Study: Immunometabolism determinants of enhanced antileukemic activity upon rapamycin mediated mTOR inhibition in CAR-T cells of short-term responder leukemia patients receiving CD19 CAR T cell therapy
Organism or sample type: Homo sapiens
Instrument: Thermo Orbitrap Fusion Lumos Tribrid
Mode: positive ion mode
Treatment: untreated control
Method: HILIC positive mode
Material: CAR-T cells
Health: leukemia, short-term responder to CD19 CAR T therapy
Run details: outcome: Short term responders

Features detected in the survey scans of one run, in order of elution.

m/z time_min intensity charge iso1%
216.0278 13.52 1.2e5 - -
142.0350 13.53 1.1e6 1 11
183.0616 13.53 4.3e5 - -
98.9752 13.53 2.3e5 - -
126.0219 13.53 1.6e5 - -
240.0120 13.53 1.6e5 - -
157.9746 13.54 6.9e5 - -
203.0067 13.54 4.8e5 - -
243.9834 13.54 2.2e5 - -
319.9694 13.54 1.9e5 - -
186.0431 13.54 1.8e5 - -
223.9990 13.54 1.4e5 - -
138.0275 13.54 1.2e5 - -
247.0042 13.55 1.7e5 - -
184.0456 13.56 1.1e6 - -
124.0243 13.56 1.1e6 - -
277.9677 13.56 1.5e5 - -
300.0244 13.56 1.3e5 - -
282.0137 13.57 4.1e5 - -
175.0013 13.57 2.4e5 - -
102.1277 13.58 5.1e5 - -
152.0473 13.59 3.0e5 - -
83.0604 13.59 9.3e5 - -
118.1227 13.59 5.7e5 - -
102.1278 13.61 5.1e5 - -
202.9942 13.61 2.7e5 - -
201.9963 13.62 1.2e5 - -
106.0863 13.63 6.0e5 - -
159.9700 13.66 2.8e5 - -
97.9913 13.67 3.5e5 - -
83.0604 13.68 9.4e5 - -
195.9683 13.70 1.8e5 - -
348.8572 13.72 1.3e5 - -
102.1278 13.74 4.8e5 - -
291.9072 13.77 3.6e5 - -
200.0046 13.77 3.1e5 - -
83.0604 13.83 8.9e5 - -
198.0042 13.83 1.8e5 - -
124.0869 13.84 2.7e5 - -
313.8891 13.84 1.2e5 - -
253.9513 13.85 2.9e5 - -
370.8391 13.85 1.2e5 - -
272.8625 13.85 1.2e5 - -
102.1277 13.87 5.1e5 1 10
163.1329 13.87 1.3e5 - -
118.1226 13.90 5.5e5 - -
234.9568 13.90 3.3e5 - -
173.9849 13.91 5.3e5 - -
74.0964 13.92 1.0e6 - -
83.0604 13.92 8.9e5 - -
234.9069 13.92 2.1e5 - -
193.9301 13.93 2.8e5 - -
153.9790 13.93 2.3e5 - -
248.1062 13.94 2.3e5 - -
111.9844 13.96 1.6e5 - -
154.0050 13.98 2.5e5 - -
351.9192 14.01 1.9e5 - -
237.9789 14.02 5.4e5 - -
130.1591 14.02 3.2e5 - -
98.9753 14.02 3.1e5 - -
139.0180 14.02 2.3e5 - -
124.0869 14.04 2.6e5 - -
83.0604 14.05 8.1e5 - -
141.0053 14.05 3.2e5 - -
218.9344 14.06 3.1e5 - -
195.0056 14.06 1.9e5 - -
313.9637 14.08 3.2e5 - -
113.9637 14.08 1.5e5 - -
98.9752 14.09 3.2e5 - -
83.0604 14.10 8.2e5 - -
97.9914 14.11 4.3e5 - -
118.1227 14.16 4.4e5 - -
196.9509 14.19 3.7e5 - -
124.0870 14.19 2.3e5 - -
106.0863 14.26 5.1e5 - -
102.1277 14.26 4.7e5 - -
139.0180 14.26 2.4e5 - -
118.1227 14.26 4.0e5 1 10
156.9777 14.26 1.5e5 - -
98.9752 14.31 3.1e5 - -
124.0243 14.32 5.0e5 - -
102.1277 14.32 4.8e5 - -
124.0869 14.32 2.5e5 - -
83.0604 14.36 8.7e5 - -
165.9653 14.39 2.1e5 - -
201.0264 14.41 1.5e5 - -
130.1591 14.42 3.3e5 - -
163.9685 14.43 3.4e5 - -
204.9948 14.43 2.9e5 - -
97.9914 14.44 4.2e5 - -
215.0114 14.47 1.2e5 - -
124.0870 14.48 2.7e5 - -
167.9642 14.48 1.5e5 - -
83.0604 14.49 8.5e5 - -
102.1277 14.49 4.5e5 - -
104.9923 14.50 5.8e5 - -
106.0863 14.50 5.4e5 1 6
98.9752 14.50 3.4e5 - -
130.1590 14.50 3.2e5 - -
158.9725 14.50 1.4e5 - -
149.0598 14.51 1.6e5 - -
124.0869 14.52 2.6e5 - -
175.9853 14.53 2.4e5 - -
106.0862 14.54 5.5e5 - -
139.0180 14.55 2.5e5 - -
305.9671 14.55 2.1e5 - -
218.0337 14.55 1.8e5 - -
198.9894 14.55 1.8e5 - -
206.9919 14.55 1.6e5 - -
199.0391 14.56 3.5e5 - -
118.1227 14.57 4.6e5 - -
112.9784 14.57 2.0e5 - -
98.9751 14.58 3.0e5 - -
158.9964 14.58 1.8e5 - -
198.9512 14.58 1.6e5 - -
338.9675 14.59 2.7e5 - -
151.0966 14.60 9.0e5 - -
195.1227 14.61 1.2e6 - -
143.9948 14.64 1.7e5 - -
130.1590 14.66 3.7e5 1 14
278.9541 14.66 1.7e5 - -
280.9543 14.67 1.9e5 - -
102.1277 14.68 4.6e5 - -
98.9752 14.69 3.3e5 - -
168.1230 14.69 2.2e5 - -
89.0597 14.69 1.6e5 - -
329.0053 14.70 2.1e5 - -
118.1226 14.71 4.0e5 - -
240.1444 14.72 1.7e5 - -
180.9786 14.73 1.1e6 - -
142.9481 14.73 3.6e5 - -
242.9827 14.73 2.0e5 - -
315.9640 14.73 1.9e5 - -
130.1590 14.74 3.9e5 - -
311.1856 14.74 1.4e5 - -
102.1277 14.78 4.5e5 - -
124.0869 14.78 2.5e5 - -
106.0862 14.79 5.1e5 - -
97.9913 14.79 4.7e5 - -
199.9990 14.80 2.7e5 - -
141.0052 14.82 2.8e5 - -
130.1590 14.83 4.0e5 - -
185.0214 14.83 1.8e5 - -
125.1073 14.84 6.4e5 - -
217.1048 14.84 4.2e5 - -
335.9467 14.84 1.8e5 - -
222.0055 14.84 1.7e5 - -
83.0603 14.85 8.8e5 - -
268.1393 14.85 1.2e5 - -
223.1178 14.86 1.7e5 - -
268.9986 14.87 2.2e5 - -
186.9954 14.87 2.2e5 - -
262.9816 14.88 4.6e5 - -
98.9752 14.88 3.2e5 - -
288.2536 14.88 2.9e5 - -
178.1228 14.88 2.0e5 - -
256.9646 14.88 1.7e5 - -
338.3420 14.89 1.4e5 - -
181.0330 14.90 4.0e5 - -
354.9401 14.90 1.5e5 - -
272.9370 14.91 1.2e5 - -
125.1073 14.92 6.9e5 - -
297.9913 14.92 6.0e5 - -
228.1960 14.92 2.4e5 - -
259.9606 14.92 1.3e5 - -
74.0964 14.93 1.0e6 - -
102.1277 14.93 4.7e5 - -
139.0179 14.93 2.5e5 - -
162.0088 14.93 1.6e5 - -
83.0603 14.94 8.8e5 - -
130.1590 14.95 4.3e5 - -
182.0319 14.95 4.2e5 - -
173.0785 14.97 3.0e5 - -
179.0354 14.98 8.0e5 - -
106.0862 14.98 4.8e5 - -
97.9913 14.98 3.9e5 - -
88.0756 15.01 4.8e5 - -
197.1033 15.02 1.2e6 1 9
102.0549 15.02 4.6e5 - -
75.0552 15.02 2.6e5 - -
123.0553 15.02 1.8e5 - -
81.0447 15.03 1.1e6 - -
112.0869 15.03 5.5e5 - -
99.0681 15.03 4.1e5 - -
196.1191 15.03 4.0e5 - -
72.0681 15.03 3.9e5 - -
100.0392 15.03 3.4e5 - -
113.0708 15.03 3.0e5 - -
86.0600 15.03 2.8e5 - -
114.0661 15.03 2.4e5 - -
96.0682 15.03 2.0e5 - -
111.0792 15.03 2.0e5 - -
80.1309 15.03 1.8e5 - -
115.0865 15.04 2.7e5 - -
101.1072 15.04 2.6e5 - -
87.0553 15.04 2.4e5 - -
89.0709 15.05 3.0e5 - -
99.0789 15.06 5.2e5 - -
113.1073 15.06 4.7e5 - -
128.0817 15.06 1.9e5 - -
102.0549 15.06 6.5e5 - -
80.1309 15.06 3.1e5 - -
88.0756 15.07 1.3e6 - -
130.1338 15.07 7.5e5 - -
130.0974 15.07 6.6e5 - -
117.0658 15.07 3.9e5 - -
87.0552 15.07 3.9e5 - -
75.0552 15.07 3.7e5 - -
88.0950 15.07 3.6e5 - -
114.0913 15.07 2.0e5 - -
97.0645 15.07 1.6e5 - -
121.0635 15.07 1.6e5 - -
85.0396 15.08 1.3e6 - -
72.0807 15.08 9.0e5 - -
97.0761 15.08 7.6e5 - -
113.0709 15.08 6.5e5 - -
114.1025 15.10 6.6e5 - -
239.1140 15.10 3.3e5 - -
112.0869 15.11 1.2e6 - -
179.0928 15.11 1.2e6 - -
130.1338 15.11 6.6e5 - -
109.0760 15.11 5.4e5 - -
110.0712 15.11 4.6e5 - -
117.0658 15.11 4.2e5 - -
80.1310 15.11 4.1e5 - -
127.1058 15.11 1.2e5 - -
72.0682 15.12 7.5e5 - -
127.0865 15.12 5.3e5 - -
128.0817 15.12 3.8e5 - -
116.0818 15.12 1.7e5 - -
99.0746 15.14 8.4e5 - -
98.0475 15.14 4.2e5 - -
89.1073 15.14 3.3e5 - -
202.1087 15.14 3.0e5 - -
111.0665 15.14 2.5e5 - -
180.0961 15.14 1.1e5 - -
72.0807 15.15 1.2e6 - -
113.1073 15.15 1.1e6 - -
130.0974 15.15 1.1e6 - -
130.1338 15.15 1.1e6 - -
89.0709 15.15 9.9e5 - -
129.1021 15.15 9.5e5 - -
119.0815 15.15 8.8e5 - -
99.0916 15.15 8.5e5 - -
99.0790 15.15 7.8e5 - -
109.0760 15.15 7.0e5 - -
74.0600 15.15 5.8e5 - -
87.0553 15.15 5.7e5 - -
86.0600 15.15 5.6e5 - -
95.0603 15.15 4.1e5 - -
114.0661 15.15 3.8e5 - -
70.0651 15.15 3.1e5 - -
153.0771 15.15 2.9e5 - -
327.0082 15.15 2.6e5 - -
131.1178 15.15 2.4e5 - -
111.0553 15.15 2.1e5 - -
141.0658 15.15 1.6e5 - -
98.0601 15.15 1.6e5 - -
76.0756 15.15 1.4e5 - -
125.0838 15.16 1.2e6 1 6
105.1022 15.16 1.3e5 - -
124.0933 15.18 7.0e5 - -
124.0978 15.18 2.3e5 - -
124.0776 15.18 1.5e5 - -
72.0682 15.19 8.0e5 - -
124.0909 15.19 8.0e5 - -
127.0864 15.19 6.8e5 - -
112.0505 15.19 4.3e5 - -
111.0552 15.19 1.8e5 - -
124.0756 15.19 1.3e5 - -
99.0916 15.20 8.9e5 - -
109.0760 15.20 7.1e5 - -
76.0393 15.20 2.6e5 - -
123.0553 15.20 1.9e5 - -
97.0648 15.20 1.4e5 - -
102.0549 15.21 8.3e5 - -
101.1073 15.21 7.6e5 - -
104.0706 15.21 3.9e5 - -
125.0707 15.21 3.7e5 - -
152.1182 15.21 3.6e5 - -
70.0651 15.21 3.4e5 - -
147.1128 15.21 1.6e5 - -
130.0862 15.21 1.3e5 - -
125.0838 15.23 9.9e5 - -
297.0826 15.23 1.3e5 - -
88.0756 15.24 1.1e6 - -
113.0709 15.24 1.1e6 - -
95.0603 15.24 3.1e5 - -
106.0777 15.24 2.7e5 - -
113.1073 15.25 1.0e6 - -
102.0549 15.25 7.3e5 - -
87.0553 15.25 6.6e5 - -
98.9753 15.25 6.4e5 - -
115.0754 15.25 1.3e5 - -
136.0215 15.26 4.1e5 - -
86.0793 15.26 3.6e5 - -
86.0838 15.26 2.4e5 - -
124.0825 15.27 4.1e5 - -
136.0617 15.28 2.9e5 - -
99.0916 15.29 7.7e5 - -
223.0638 15.29 1.4e5 - -
120.1019 15.29 1.3e5 - -
107.0601 15.29 1.2e5 - -
355.0699 15.30 5.3e5 1 33
129.1021 15.31 1.2e6 1 7
125.0839 15.31 1.0e6 - -
136.0869 15.31 8.4e5 - -
139.0740 15.31 8.3e5 - -
124.0923 15.31 7.7e5 - -
86.0600 15.31 7.5e5 - -
82.0525 15.31 6.2e5 - -
72.0682 15.31 5.1e5 - -
98.0475 15.31 5.0e5 - -
96.0556 15.31 3.7e5 - -
73.0760 15.31 2.5e5 - -
91.0542 15.31 2.1e5 - -
124.0954 15.31 2.1e5 - -
137.0948 15.31 2.0e5 - -
116.0706 15.31 1.6e5 - -
176.1182 15.31 1.6e5 - -
102.0661 15.31 1.5e5 - -
135.0764 15.31 1.4e5 - -
172.1081 15.31 1.4e5 - -
132.0768 15.31 1.4e5 - -
222.1714 15.31 1.4e5 - -
186.1238 15.31 1.3e5 - -
143.1179 15.31 1.3e5 - -
86.0730 15.31 1.3e5 - -
95.0491 15.31 1.2e5 - -
178.1339 15.31 1.2e5 - -
141.0771 15.31 1.2e5 - -
109.0760 15.32 1.5e6 1 9
122.0714 15.32 1.4e6 1 7
88.0757 15.32 1.4e6 1 5
89.0709 15.32 1.4e6 - -
142.0975 15.32 1.3e6 1 6
128.0818 15.32 1.2e6 1 6
163.0978 15.32 1.1e6 1 9
74.0600 15.32 1.1e6 - -
115.0866 15.32 1.1e6 - -
167.1291 15.32 1.0e6 1 9
165.1135 15.32 9.9e5 1 7
140.1182 15.32 9.7e5 - -
127.0865 15.32 9.5e5 - -
150.1026 15.32 8.9e5 1 7
169.1447 15.32 8.9e5 1 9
84.0556 15.32 8.1e5 - -
152.1183 15.32 8.0e5 1 8
154.0975 15.32 8.0e5 1 9
144.1132 15.32 7.7e5 - -
145.0972 15.32 7.4e5 1 8
95.0604 15.32 7.1e5 - -
169.1084 15.32 6.5e5 - -
117.1022 15.32 6.5e5 - -
157.1084 15.32 6.5e5 - -
70.0651 15.32 6.4e5 - -
171.1241 15.32 6.3e5 - -
86.0964 15.32 6.0e5 - -
84.0807 15.32 6.0e5 - -
167.0927 15.32 5.9e5 - -
156.1131 15.32 5.7e5 - -
144.0768 15.32 5.6e5 - -
154.1339 15.32 5.6e5 - -
125.1072 15.32 5.3e5 - -
155.0928 15.32 5.2e5 - -
156.0768 15.32 5.1e5 - -
100.0869 15.32 4.9e5 - -
158.0924 15.32 4.9e5 - -
96.0808 15.32 4.8e5 - -
125.0708 15.32 4.8e5 - -
114.0662 15.32 4.6e5 - -
117.0658 15.32 4.5e5 - -
149.0822 15.32 4.5e5 - -
183.1241 15.32 4.5e5 - -
82.0651 15.32 4.4e5 - -
181.1085 15.32 4.4e5 - -
115.1230 15.32 4.4e5 - -
142.1339 15.32 4.4e5 - -
75.0553 15.32 4.3e5 - -
80.0495 15.32 4.1e5 - -
84.0444 15.32 4.0e5 - -
127.1229 15.32 3.9e5 - -
181.1448 15.32 3.8e5 - -
171.1604 15.32 3.7e5 - -
214.9876 15.32 3.7e5 - -
138.0662 15.32 3.6e5 - -
115.0502 15.32 3.5e5 - -
168.1131 15.32 3.5e5 - -
180.1244 15.32 3.5e5 - -
132.1131 15.32 3.4e5 - -
100.0756 15.32 3.4e5 - -
173.1397 15.32 3.2e5 - -
81.0698 15.32 3.2e5 - -
177.1135 15.32 3.1e5 - -
124.0940 15.32 3.0e5 - -
164.1182 15.32 2.9e5 - -
206.1400 15.32 2.9e5 - -
102.0913 15.32 2.8e5 - -
156.1496 15.32 2.8e5 - -
185.1398 15.32 2.7e5 - -
